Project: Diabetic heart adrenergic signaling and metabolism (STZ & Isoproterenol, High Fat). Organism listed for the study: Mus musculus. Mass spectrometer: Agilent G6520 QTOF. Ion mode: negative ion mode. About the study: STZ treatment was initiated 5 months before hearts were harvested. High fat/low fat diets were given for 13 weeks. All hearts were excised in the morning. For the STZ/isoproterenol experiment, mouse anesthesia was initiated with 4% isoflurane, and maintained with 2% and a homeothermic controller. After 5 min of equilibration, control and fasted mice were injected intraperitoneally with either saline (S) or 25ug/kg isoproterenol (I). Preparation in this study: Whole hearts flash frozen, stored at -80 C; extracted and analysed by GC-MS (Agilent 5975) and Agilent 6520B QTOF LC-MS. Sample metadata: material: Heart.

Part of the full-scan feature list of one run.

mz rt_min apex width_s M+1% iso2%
494.972 27.13 3.5e3 7 - -
467.131 27.13 2.1e3 8 - -
519.112 27.15 9.2e3 27 43 51
199.172 27.15 2.1e3 9 - -
480.973 27.20 3.8e3 7 11 -
466.135 27.23 4.2e3 17 42 17
176.899 27.23 1.8e3 6 - -
465.143 27.28 8.7e3 5 - -
380.978 27.28 1.8e3 44 - -
359.120 27.30 3.4e3 16 32 17
265.149 27.31 1.2e4 8 17 7
227.203 27.34 5.1e3 10 22 -
543.102 27.34 3.2e3 20 56 42
405.158 27.39 9.5e4 18 32 12
441.135 27.39 8.2e4 18 32 44
465.162 27.39 8.2e3 6 - -
427.141 27.41 2.5e3 23 41 18
241.219 27.46 4.0e3 12 18 -
311.170 27.48 4.4e3 10 - -
421.230 27.54 1.4e4 9 24 -
293.182 27.54 5.2e3 9 21 -
325.187 27.61 5.5e3 10 29 -
255.235 27.66 2.3e4 11 20 -
407.278 27.68 2.2e3 56 - -
307.197 27.71 1.9e3 9 - -
515.153 27.74 4.0e3 25 49 -
292.895 27.74 2.1e3 13 - -
339.203 27.76 2.8e3 11 27 -
517.151 27.79 2.1e3 20 43 -
479.178 27.81 4.6e3 24 45 -
269.251 27.84 2.1e3 18 - -
321.211 27.91 1.9e3 13 - -
283.266 28.14 1.5e4 15 21 3
600.236 28.39 5.9e3 36 - -
391.291 28.41 9.1e3 46 31 13
367.246 28.41 2.8e3 53 - -
331.270 28.42 1.4e4 51 29 -
635.210 28.44 1.7e4 35 48 59
599.234 28.46 1.1e4 35 - -
601.236 28.46 3.3e3 36 - -
807.992 28.56 1.9e3 475 - -
659.201 28.69 2.1e3 93 - -
247.047 28.75 2.4e3 55 - -
233.926 28.89 2.2e3 147 - -
289.061 29.25 1.9e3 17 - -
329.290 29.43 9.5e3 70 29 -
233.046 29.50 2.1e3 60 - -
390.312 29.50 2.0e3 55 - -
389.311 29.57 6.3e3 75 - -
325.030 29.60 2.2e3 121 19 39
176.899 29.65 1.8e3 65 - -
233.046 29.68 2.1e3 9 - -
793.311 30.00 2.1e3 58 - -
829.286 30.03 2.4e3 63 74 77
288.912 30.10 2.0e3 31 - -
325.032 30.13 1.9e3 11 - -
289.061 30.15 2.4e3 128 - -
233.046 30.23 2.0e3 111 - -
233.048 30.50 1.9e3 9 - -
288.911 30.78 1.9e3 20 20 -
271.102 30.79 1.9e3 82 - -
275.108 30.96 1.9e3 235 - -
247.048 31.06 2.5e3 81 - -
247.046 31.21 2.5e3 7 - -
116.963 31.34 1.9e3 152 - -
288.912 31.41 1.8e3 53 - -
233.001 32.00 2.0e3 132 - -
233.046 32.19 2.1e3 31 - -
325.030 32.30 2.1e3 219 - -
233.046 32.58 1.9e3 59 - -
289.061 32.77 2.1e3 116 28 -
176.901 33.10 1.8e3 12 - -
247.047 33.31 3.0e3 164 14 -
233.001 33.73 2.1e3 121 - -
176.898 33.86 1.9e3 128 - -
289.060 33.88 2.0e3 82 - -
233.044 33.93 2.0e3 51 - -
247.045 34.67 2.9e3 49 - -
